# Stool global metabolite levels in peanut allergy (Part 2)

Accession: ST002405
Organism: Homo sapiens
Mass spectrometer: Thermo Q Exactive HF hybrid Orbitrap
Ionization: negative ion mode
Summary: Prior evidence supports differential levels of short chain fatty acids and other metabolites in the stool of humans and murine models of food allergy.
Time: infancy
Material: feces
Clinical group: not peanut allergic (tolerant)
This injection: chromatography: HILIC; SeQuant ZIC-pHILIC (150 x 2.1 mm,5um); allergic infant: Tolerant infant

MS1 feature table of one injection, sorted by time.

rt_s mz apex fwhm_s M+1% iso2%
432 170.5468 6.9e4 13 - -
432 95.9793 5.6e4 40 - -
432 253.1192 5.5e4 45 - -
432 342.1015 5.1e4 28 - -
433 193.0726 2.2e5 15 - -
433 216.5982 1.2e5 35 30 -
433 170.0455 6.7e4 31 - -
433 185.0451 5.9e4 11 - -
433 331.1622 5.5e4 66 - -
433 131.0705 5.4e4 22 - -
433 320.1362 5.2e4 30 - -
433 330.1128 5.1e4 26 - -
433 140.9677 4.6e4 8 - -
433 181.0614 3.9e4 20 - -
435 176.0684 7.8e4 22 - -
435 111.0192 7.5e4 18 - -
435 175.0437 6.9e4 21 - -
435 135.0654 6.2e4 12 - -
435 90.0267 5.9e4 27 - -
435 89.0081 5.5e4 31 - -
436 144.5579 1.3e5 14 - -
436 116.0709 9.8e4 22 - -
436 149.0812 6.4e4 13 - -
436 189.0956 5.4e4 18 - -
436 247.0102 4.9e4 18 - -
436 129.0550 4.6e4 11 - -
436 220.0647 4.1e4 32 - -
437 87.0078 1.3e5 14 - -
437 353.1454 1.2e5 32 - -
437 213.0876 1.0e5 35 - -
437 223.0456 9.3e4 15 - -
437 71.0127 7.4e4 26 - -
437 143.0456 6.1e4 15 - -
437 89.0388 5.0e4 31 - -
437 292.1402 4.9e4 32 - -
439 101.0235 3.1e5 18 - -
439 165.0222 1.9e5 23 - -
439 288.1088 7.4e4 31 - -
439 149.0816 6.5e4 16 - -
439 600.2886 4.7e4 57 - -
439 215.0923 4.5e4 20 - -
439 113.0350 4.5e4 18 - -
439 172.1019 4.4e4 23 - -
439 334.1144 4.2e4 15 - -
440 151.0396 1.1e5 25 - -
440 244.1268 9.9e4 33 - -
440 161.0077 8.7e4 15 - -
440 251.1149 6.1e4 26 - -
440 95.9791 5.2e4 14 - -
440 235.0824 5.0e4 19 - -
440 80.0108 5.0e4 27 - -
440 122.9747 4.6e4 23 - -
440 204.9821 4.3e4 15 - -
440 172.0200 4.0e4 28 - -
442 121.0574 1.3e5 19 - -
442 161.0811 9.7e4 10 - -
442 136.4075 5.6e4 6 - -
442 206.1030 5.2e4 26 - -
442 143.0345 4.9e4 8 - -
442 114.9353 4.4e4 31 - -
442 114.0548 4.1e4 13 - -
442 175.1021 3.8e4 13 - -
443 434.2043 1.3e5 39 - -
443 121.0287 1.1e5 14 - -
443 357.0727 9.4e4 25 20 -
443 175.0244 5.5e4 24 - -
443 80.0106 5.4e4 156 - -
443 199.1704 5.3e4 8 - -
443 358.1407 4.8e4 15 - -
443 191.0561 4.5e4 8 - -
445 224.0410 2.2e5 18 - -
445 339.0930 1.5e5 36 - -
445 146.0453 7.0e4 25 - -
445 161.0086 5.6e4 21 - -
445 215.0747 3.9e4 22 - -
445 269.0989 3.8e4 22 - -
446 150.5676 1.6e5 11 - -
447 128.5543 7.8e4 17 - -
447 257.1508 6.5e4 24 - -
447 122.9749 5.2e4 28 - -
447 147.0294 4.2e4 15 - -
447 203.0669 3.9e4 25 - -
449 173.0814 7.0e4 20 - -
449 180.0081 4.0e4 17 - -
449 175.0718 4.0e4 10 - -
450 364.1363 7.5e4 14 - -
450 357.2507 7.3e4 37 - -
450 300.3494 4.0e4 11 - -
451 101.0235 1.2e5 9 - -
451 89.0384 4.6e4 32 - -
451 301.2344 4.5e4 12 - -
451 73.0396 4.2e4 34 - -
453 243.0483 1.9e5 13 - -
453 136.4071 9.9e4 18 - -
454 181.0555 1.3e5 18 - -
454 177.0221 7.0e4 30 - -
454 562.2632 6.9e4 23 33 -
454 142.0504 6.5e4 52 - -
454 231.1235 4.8e4 14 - -
455 215.0823 2.7e5 19 - -
455 498.2207 1.5e5 25 23 -
455 280.6280 1.2e5 22 25 -
455 135.0445 1.2e5 50 - -
455 411.2389 1.2e5 17 25 -
455 205.1154 1.1e5 19 - -
455 275.1037 4.5e4 18 - -
455 129.0549 4.3e4 16 - -
455 250.0681 3.8e4 13 - -
455 145.0596 3.8e4 27 - -
457 144.5580 3.5e5 20 - -
457 304.6145 1.5e5 20 33 -
457 358.1982 1.3e5 22 - -
457 387.1085 1.2e5 15 - -
457 237.0727 1.0e5 15 - -
457 649.2950 1.0e5 20 - -
457 306.1195 9.3e4 15 - -
457 193.0502 8.8e4 16 - -
457 363.0811 6.2e4 15 - -
457 91.0543 4.7e4 45 - -
457 149.0600 4.0e4 19 - -
459 146.9653 1.9e5 13 - -
459 324.1438 1.1e5 23 35 -
459 91.0390 1.1e5 25 - -
459 101.0236 8.6e4 41 - -
459 87.0587 8.6e4 21 - -
459 948.3629 6.2e4 32 - -
459 283.0784 4.6e4 12 - -
460 130.1134 3.5e5 15 6 -
460 123.9880 3.2e5 18 - -
460 152.0017 2.6e5 26 - -
460 88.0476 1.5e5 31 - -
460 300.0935 8.6e4 16 - -
460 231.0983 5.6e4 42 - -
460 353.1200 4.7e4 15 - -
460 131.0839 4.3e4 16 - -
462 130.0592 3.2e5 13 - -
462 130.1129 2.7e5 19 8 -
462 87.0292 8.0e4 13 - -
462 179.0689 7.8e4 37 - -
462 155.0013 7.5e4 20 - -
462 143.0709 7.0e4 16 - -
462 131.0707 5.8e4 46 - -
462 101.0412 4.9e4 28 - -
462 242.1144 4.7e4 20 - -
462 297.1343 4.5e4 13 - -
462 223.0972 4.4e4 23 - -
462 259.1551 4.0e4 9 - -
462 474.1475 4.0e4 9 - -
462 129.7350 3.8e4 16 - -
463 240.0987 2.1e5 11 - -
463 168.0717 2.1e5 22 - -
463 359.1461 2.0e5 16 20 -
463 201.0878 1.0e5 28 - -
463 116.0709 9.4e4 34 - -
463 102.0633 9.0e4 27 - -
463 122.0652 8.1e4 11 - -
463 375.1660 7.2e4 26 - -
463 400.1471 6.9e4 12 - -
463 325.1407 6.3e4 19 - -
463 213.0515 6.2e4 19 - -
463 254.1145 5.9e4 14 - -
463 113.0348 5.6e4 25 - -
463 157.0498 5.5e4 16 - -
463 239.0670 5.5e4 20 - -
463 239.0517 5.4e4 18 - -
463 244.0826 5.4e4 23 - -
463 214.0952 5.3e4 17 - -
463 267.1241 5.2e4 15 - -
463 247.0682 5.2e4 9 - -
463 194.1181 4.6e4 25 - -
463 505.2235 4.1e4 25 - -
463 518.1811 3.8e4 13 - -
465 355.0993 3.5e5 11 10 -
465 184.0723 3.2e5 11 - -
465 196.0724 3.1e5 11 - -
465 245.1395 2.6e5 9 - -
465 205.0650 1.5e5 13 - -
465 100.0520 1.1e5 11 - -
465 245.0666 7.2e4 45 - -
465 273.1106 6.7e4 25 - -
465 217.0287 6.6e4 13 - -
465 291.0948 6.6e4 8 - -
465 176.0461 6.3e4 13 - -
465 116.0343 5.7e4 16 - -
465 197.0566 5.0e4 23 - -
465 101.0780 4.9e4 21 - -
465 408.1779 4.4e4 21 - -
465 381.1299 3.9e4 11 - -
466 228.0987 3.1e5 13 9 -
466 231.0987 7.4e4 25 - -
466 157.0501 7.2e4 27 - -
466 115.0392 6.8e4 12 - -
466 128.0601 5.5e4 9 - -
466 242.1036 5.0e4 8 - -
466 228.0875 4.1e4 11 - -
468 137.5500 2.5e5 10 - -
468 115.0756 2.3e5 29 - -
468 160.0610 1.9e5 24 - -
468 143.1071 1.9e5 90 - -
468 288.1088 1.7e5 10 - -
468 241.0831 1.6e5 11 - -
468 135.0444 1.2e5 17 - -
468 287.1500 1.1e5 17 - -
468 117.0548 9.9e4 9 - -
468 252.0512 7.1e4 13 - -
468 236.0599 5.4e4 9 - -
468 155.0344 4.5e4 11 - -
468 168.5732 4.5e4 14 - -
468 209.0483 4.4e4 14 - -
468 147.0293 4.2e4 9 - -
468 101.0417 4.2e4 37 - -
469 173.0815 2.7e5 9 - -
469 218.0668 2.4e5 9 - -
469 147.0657 2.3e5 9 - -
469 617.3038 2.2e5 19 35 -
469 308.1480 1.7e5 16 25 -
469 116.0346 1.6e5 6 - -
469 257.0415 1.6e5 19 - -
469 134.0484 1.4e5 10 - -
469 173.0452 1.2e5 14 - -
469 274.1411 1.1e5 17 - -
469 309.1191 9.8e4 15 - -
469 90.9703 9.4e4 48 - -
469 292.1401 8.8e4 13 - -
469 358.1620 8.8e4 13 - -
469 143.0707 8.0e4 45 - -
469 127.0394 7.4e4 17 - -
469 87.0297 7.3e4 16 - -
469 337.0538 6.5e4 8 - -
469 159.0405 6.1e4 6 - -
469 301.1514 5.4e4 21 - -
469 329.1030 4.9e4 10 - -
469 289.1403 4.6e4 11 - -
469 185.0452 4.2e4 16 - -
469 101.0784 4.1e4 18 - -
469 344.1462 3.9e4 16 - -
471 230.0667 1.4e5 13 - -
471 230.1144 1.3e5 25 - -
471 269.0415 9.6e4 11 - -
471 217.1190 9.2e4 27 - -
471 130.0141 8.9e4 10 - -
471 327.1311 5.5e4 10 - -
471 125.0347 5.4e4 10 - -
471 205.0351 4.8e4 16 - -
471 146.0765 4.7e4 18 - -
471 384.1165 4.6e4 6 - -
471 281.1144 4.5e4 31 - -
471 364.1514 4.3e4 21 - -
471 495.1831 4.1e4 10 - -
471 144.0659 4.0e4 16 - -
471 422.1934 3.9e4 11 - -
473 115.0756 1.6e5 13 - -
473 237.0979 1.2e5 21 - -
473 358.0891 9.7e4 10 - -
473 96.9688 8.8e4 53 - -
473 201.0404 6.8e4 19 - -
473 206.1029 6.3e4 16 - -
473 156.0297 6.1e4 15 - -
473 360.1203 6.1e4 14 - -
473 264.0547 5.9e4 26 - -
473 103.0393 5.7e4 23 - -
473 135.0115 5.6e4 5 - -
473 196.0612 4.6e4 11 - -
473 393.1513 4.5e4 13 - -
473 263.0411 4.2e4 11 - -
473 76.9689 3.9e4 34 - -
474 230.1031 3.8e5 15 12 17
474 202.1223 2.2e5 11 - -
474 143.0456 1.8e5 21 - -
474 169.0250 1.7e5 11 - -
474 130.0590 1.6e5 8 - -
474 285.1092 7.9e4 24 - -
474 326.0384 7.4e4 19 - -
474 115.0392 5.8e4 23 - -
474 125.0349 5.5e4 10 - -
474 203.0692 5.2e4 10 - -
474 190.0172 4.7e4 10 - -
474 154.0551 4.2e4 8 - -
474 129.0187 3.8e4 5 - -
474 269.0989 3.8e4 11 - -
476 121.0288 1.1e5 34 - -
476 185.0927 1.0e5 46 - -
476 252.0836 9.2e4 13 - -
476 114.0551 9.0e4 6 - -
476 133.0498 8.7e4 8 - -
476 224.0537 7.4e4 13 - -
476 129.0551 6.3e4 22 - -
476 271.1302 6.2e4 63 - -
476 162.0416 5.8e4 11 - -
476 285.1101 5.8e4 22 - -
476 231.1232 5.4e4 18 - -
476 215.0671 5.4e4 34 - -
476 175.0243 4.7e4 16 - -
476 196.0281 4.5e4 13 - -
476 102.0552 4.5e4 29 - -
476 292.1543 4.4e4 19 - -
476 74.9896 4.2e4 11 - -
476 96.9763 4.1e4 13 - -
478 211.1084 3.5e5 13 10 -
478 163.0607 2.6e5 21 - -
478 202.0201 2.5e5 14 10 -
478 289.0864 2.0e5 16 31 -
478 152.0308 1.1e5 18 - -
478 117.0549 1.0e5 41 - -
478 203.1032 8.0e4 13 - -
478 156.0661 7.2e4 18 - -
478 159.0656 6.3e4 24 - -
478 137.0239 5.2e4 11 - -
478 205.0717 4.8e4 18 - -
478 174.9855 4.2e4 26 - -
478 426.1633 4.1e4 11 - -
478 275.6175 4.0e4 13 - -
479 262.0933 1.9e5 27 16 -
479 217.0826 8.8e4 19 - -
479 171.1386 8.1e4 49 - -
479 165.0302 6.5e4 10 - -
479 232.0825 5.7e4 21 - -
479 335.1250 5.2e4 13 - -
479 235.1701 4.7e4 58 - -
479 126.0184 4.5e4 6 - -
479 262.0716 4.1e4 18 - -
479 465.2102 4.0e4 27 - -
479 176.0713 4.0e4 6 - -
481 130.0598 3.0e5 15 7 -
481 136.0397 3.0e5 15 - -
481 140.9855 2.1e5 10 - -
481 305.0700 1.4e5 16 - -
481 114.0552 1.0e5 11 - -
481 159.0770 9.8e4 6 - -
481 229.1556 8.1e4 19 - -
481 347.1093 7.5e4 9 - -
481 330.1671 7.3e4 66 - -
481 246.0438 5.9e4 14 - -
481 206.1033 5.9e4 6 - -
481 261.0883 5.8e4 13 - -
481 250.0679 5.3e4 13 - -
481 390.1521 4.3e4 13 - -
481 263.1401 4.0e4 11 - -
481 233.1546 4.0e4 21 - -
481 94.9631 3.8e4 33 - -
482 185.0564 2.8e5 15 - -
482 92.0206 5.1e4 13 - -
482 165.0406 4.7e4 32 - -
482 94.9628 3.9e4 21 - -
484 193.0718 2.8e5 20 - -
484 99.0441 2.7e5 13 - -
484 130.1136 2.1e5 11 - -
484 147.0293 1.2e5 13 - -
484 264.1102 1.2e5 18 - -
484 200.0927 9.1e4 20 - -
484 275.1137 7.2e4 16 - -
484 260.1140 6.9e4 52 - -
484 317.0990 4.1e4 20 - -
486 289.1659 3.9e5 13 14 -
486 144.0785 2.9e5 15 - -
486 233.0963 1.9e5 16 24 -
486 126.0190 1.8e5 11 - -
486 181.0865 1.1e5 10 - -
486 304.1039 1.0e5 23 - -
486 222.0894 9.7e4 14 - -
486 274.0932 9.4e4 20 - -
486 221.0668 9.4e4 24 - -
486 243.0621 7.0e4 15 - -
486 141.0022 7.0e4 10 - -
486 287.0367 6.8e4 14 - -
486 91.0388 6.7e4 25 - -
486 80.0108 6.5e4 21 - -
486 342.0866 5.9e4 11 - -
486 91.0543 5.3e4 25 - -
486 420.1889 4.9e4 25 - -
486 223.0971 4.7e4 10 - -
486 131.0838 4.5e4 10 - -
486 123.9015 4.0e4 13 - -
486 490.2049 4.0e4 10 - -
486 192.0330 3.9e4 8 - -
486 228.1321 3.9e4 27 - -
487 206.0488 2.3e5 14 - -
487 130.1125 2.1e5 23 - -
487 117.5459 2.0e5 13 - -
487 243.1347 1.4e5 14 - -
487 115.0756 1.2e5 57 - -
487 193.0172 1.1e5 16 - -
487 162.0556 9.9e4 14 - -
487 248.0774 9.5e4 19 - -
487 215.0555 9.5e4 19 - -
487 128.0710 9.2e4 20 - -
487 203.0558 7.4e4 18 - -
487 257.0797 7.2e4 16 - -
487 319.0825 6.3e4 17 - -
487 88.0395 6.3e4 36 - -
487 144.5802 6.2e4 13 - -
487 189.0402 5.5e4 62 - -
487 120.5513 5.5e4 12 - -
487 95.9791 5.0e4 59 - -
487 131.0343 4.9e4 12 - -
487 271.1552 4.8e4 22 - -
487 167.0457 4.2e4 12 - -
487 159.0368 3.8e4 13 - -
489 116.0709 1.0e5 10 - -
489 143.5598 9.7e4 17 - -
